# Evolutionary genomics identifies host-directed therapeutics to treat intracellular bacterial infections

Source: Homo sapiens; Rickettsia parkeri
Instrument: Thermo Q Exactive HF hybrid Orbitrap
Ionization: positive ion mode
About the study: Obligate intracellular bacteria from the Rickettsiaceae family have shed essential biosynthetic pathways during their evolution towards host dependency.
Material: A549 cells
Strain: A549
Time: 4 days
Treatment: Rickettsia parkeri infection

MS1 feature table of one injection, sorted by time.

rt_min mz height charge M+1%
9.38 1443.0062 2.1e7 1 89
9.40 866.7236 2.0e7 1 61
9.43 816.7078 1.4e7 - -
9.48 892.7390 2.8e7 1 62
9.52 885.6726 1.2e7 1 67
9.54 908.7491 1.8e7 1 68
9.54 950.7959 1.7e7 - -
9.54 964.8116 1.7e7 1 68
9.54 880.7180 3.5e8 1 66
9.54 863.6916 3.5e7 1 73
9.56 951.7998 1.4e7 1 36
9.57 1392.9913 3.7e7 1 86
9.58 918.7548 2.0e7 1 71
9.60 842.7234 2.1e7 1 60
9.60 1423.9579 1.3e7 - -
9.60 968.7704 1.2e7 1 75
9.60 1419.0062 1.7e8 1 86
9.60 766.6922 5.3e7 - -
9.60 1401.9803 1.8e7 - -
9.63 767.6955 2.7e7 1 31
9.63 1402.9836 1.5e7 - -
9.63 1424.9631 1.1e7 - -
9.64 994.7860 1.2e7 1 70
9.66 862.7862 1.8e7 1 63
9.67 792.7078 1.6e8 1 57
9.67 876.8014 1.4e7 - -
9.69 1445.0216 8.5e7 1 90
9.74 818.7235 1.9e8 1 58
9.75 888.8020 1.8e7 1 64
9.75 902.8172 1.7e7 1 67
9.78 1471.0371 2.8e7 1 91
9.79 844.7390 1.1e8 - -
9.80 1433.0218 2.0e7 1 91
9.83 868.7392 3.0e7 1 62
9.88 894.7549 1.0e8 1 66
9.93 920.7704 1.5e8 1 67
9.94 845.7423 6.4e7 - -
9.94 1421.0217 3.9e7 1 84
9.94 806.7235 1.4e7 - -
9.98 946.7858 4.2e7 1 70
9.98 832.7389 2.3e7 1 60
10.00 1447.0372 1.4e8 1 87
10.00 1430.0098 1.3e7 1 89
10.01 870.7545 1.1e8 1 63
10.04 858.7544 1.6e7 1 59
10.05 896.7700 7.1e7 1 62
10.05 1473.0526 4.0e7 1 90
10.05 768.7076 2.3e7 1 57
10.07 878.8161 1.6e7 1 66
10.08 794.7234 1.9e8 1 55
10.08 864.8015 2.1e7 - -
10.11 865.8046 1.3e7 1 34
10.13 820.7391 5.5e8 1 57
10.13 825.6943 1.3e7 1 48
10.13 972.8014 1.1e7 - -
10.13 876.7997 1.1e7 1 61
10.14 890.8173 5.1e7 1 62
10.14 904.8323 4.0e7 1 60
10.18 846.7548 5.6e8 1 61
10.18 930.8483 3.8e7 1 65
10.19 916.8330 4.5e7 1 69
10.21 851.7099 1.5e7 - -
10.21 954.7922 1.4e7 1 73
10.26 956.8639 1.9e7 - -
10.28 872.7705 2.7e8 1 62
10.29 1423.0374 1.7e7 1 83
10.30 942.8489 2.3e7 1 68
10.30 957.8673 1.3e7 - -
10.30 992.8647 1.3e7 1 66
10.31 922.7861 2.0e8 1 68
10.31 808.7393 1.6e7 - -
10.32 1449.0529 1.7e7 1 84
10.34 948.8018 1.6e8 1 67
10.35 834.7550 5.3e7 1 58
10.35 1475.0692 4.7e7 1 90
10.39 974.8173 2.0e7 1 73
10.40 860.7707 5.6e7 - -
10.43 861.7741 3.5e7 - -
10.43 898.7861 2.1e8 1 65
10.43 854.7608 2.5e7 1 58
10.43 982.8791 1.4e7 1 67
10.43 968.8643 1.4e7 1 60
10.45 903.7417 1.1e7 1 50
10.48 924.8014 1.1e8 1 66
10.48 880.7761 6.4e7 1 66
10.48 886.7856 2.7e7 1 69
10.48 906.7908 2.1e7 1 74
10.50 829.7983 6.1e7 1 53
10.51 796.7392 3.4e7 1 59
10.52 822.7549 4.5e8 1 55
10.52 853.7258 1.7e7 1 53
10.52 827.7100 1.1e7 1 47
10.53 892.8330 4.1e7 1 66
10.54 918.8486 8.7e7 1 66
10.54 906.8475 3.0e7 1 74
10.55 932.8635 6.1e7 1 64
10.56 848.7706 9.8e8 1 60
10.56 889.7981 1.9e7 - -
10.56 549.4876 1.8e7 1 39
10.59 976.8324 2.9e7 - -
10.59 904.8319 1.5e7 1 60
10.60 945.8676 5.1e7 - -
10.60 915.8125 1.6e7 1 65
10.60 934.8707 1.5e7 - -
10.60 575.5034 1.4e7 - -
10.60 874.7862 9.0e8 1 62
10.60 912.8016 1.6e7 1 65
10.61 930.8477 1.3e7 - -
10.62 944.8644 7.7e7 - -
10.62 958.8795 5.4e7 1 69
10.62 946.8724 1.7e7 - -
10.64 879.7417 1.4e7 1 58
10.68 900.8018 3.6e8 1 64
10.68 970.8802 2.4e7 1 72
10.68 984.8949 2.1e7 1 76
10.70 905.7569 1.1e7 1 45
10.71 950.8168 6.0e7 1 67
10.71 977.8362 2.0e7 - -
10.71 780.7444 1.2e7 1 55
10.74 836.7704 3.5e7 1 57
10.74 806.7600 2.9e7 - -
10.75 906.7956 1.7e7 1 68
10.76 807.7635 1.7e7 - -
10.77 862.7863 8.7e7 1 60
10.78 888.8017 7.6e7 1 65
10.78 832.7757 2.8e7 1 58
10.79 1010.9105 1.2e7 1 70
10.80 926.8172 2.0e8 1 67
10.81 954.8395 2.4e7 - -
10.81 996.8954 1.2e7 1 71
10.86 952.8320 8.7e7 1 69
10.87 908.8069 1.5e8 1 65
10.87 882.7916 1.0e8 1 64
10.87 978.8457 4.5e7 1 67
10.87 934.8220 3.1e7 1 73
10.87 914.8162 3.0e7 1 68
10.87 858.7911 1.2e7 - -
10.91 1004.8625 1.5e7 1 77
10.91 940.8324 1.5e7 1 69
10.92 824.7705 2.1e7 1 53
10.92 881.7567 1.7e7 - -
10.93 850.7860 4.8e8 1 61
10.93 920.8642 4.7e7 1 66
10.93 934.8783 3.3e7 1 62
10.93 876.8395 1.1e7 - -
10.94 906.8396 1.3e7 1 46
10.95 946.8796 8.4e7 1 68
10.95 960.8946 5.8e7 1 67
10.95 853.7958 2.0e7 - -
10.96 876.8018 1.1e9 1 62
10.96 917.8281 2.2e7 1 63
10.96 577.5187 2.1e7 - -
10.96 932.8632 1.5e7 - -
10.96 603.5342 1.3e7 1 48
10.98 902.8173 7.5e8 1 64
10.99 943.8443 1.3e7 1 62
11.00 972.8953 5.2e7 1 71
11.00 986.9108 3.7e7 1 71
11.01 369.3516 2.9e7 1 27
11.02 884.8063 2.9e7 1 58
11.02 907.7730 1.8e7 1 46
11.03 998.9111 1.4e7 1 79
11.04 928.8330 2.1e8 1 67
11.09 864.8013 2.8e7 1 60
11.09 1012.9263 1.2e7 1 73
11.12 808.7758 6.9e7 1 60
11.12 904.8703 1.2e7 - -
11.12 954.8488 1.2e8 1 72
11.13 834.7915 1.2e8 1 58
11.13 890.8174 6.3e7 1 61
11.13 563.5403 1.3e7 1 39
11.14 918.8860 1.1e7 1 73
11.16 860.8072 6.4e7 1 62
11.16 916.8329 4.8e7 1 69
11.19 980.8638 6.2e7 1 71
11.20 1006.8786 2.4e7 1 71
11.20 942.8478 1.6e7 1 67
11.25 910.8239 4.8e7 1 70
11.25 936.8393 4.4e7 1 66
11.27 886.8225 3.0e7 1 64
11.28 912.8366 2.7e7 1 55
11.30 909.7882 1.2e7 - -
11.31 879.8210 1.7e8 - -
11.31 949.8989 1.6e7 1 35
11.31 881.8273 1.3e7 1 16
11.33 904.8333 5.0e8 1 63
11.33 878.8178 2.7e8 - -
11.33 880.8242 5.2e7 - -
11.33 974.9114 3.8e7 1 74
11.33 988.9264 3.5e7 1 73
11.33 948.8954 2.5e7 - -
11.33 1000.9269 2.2e7 1 66
11.34 930.8487 3.0e8 1 68
11.34 962.9099 2.2e7 1 65
11.35 1014.9422 2.0e7 1 71
11.37 956.8644 1.1e8 1 67
11.38 938.8538 1.7e7 - -
11.45 982.8799 5.6e7 1 68
11.45 863.8260 9.0e7 1 35
11.45 563.5402 2.8e7 1 41
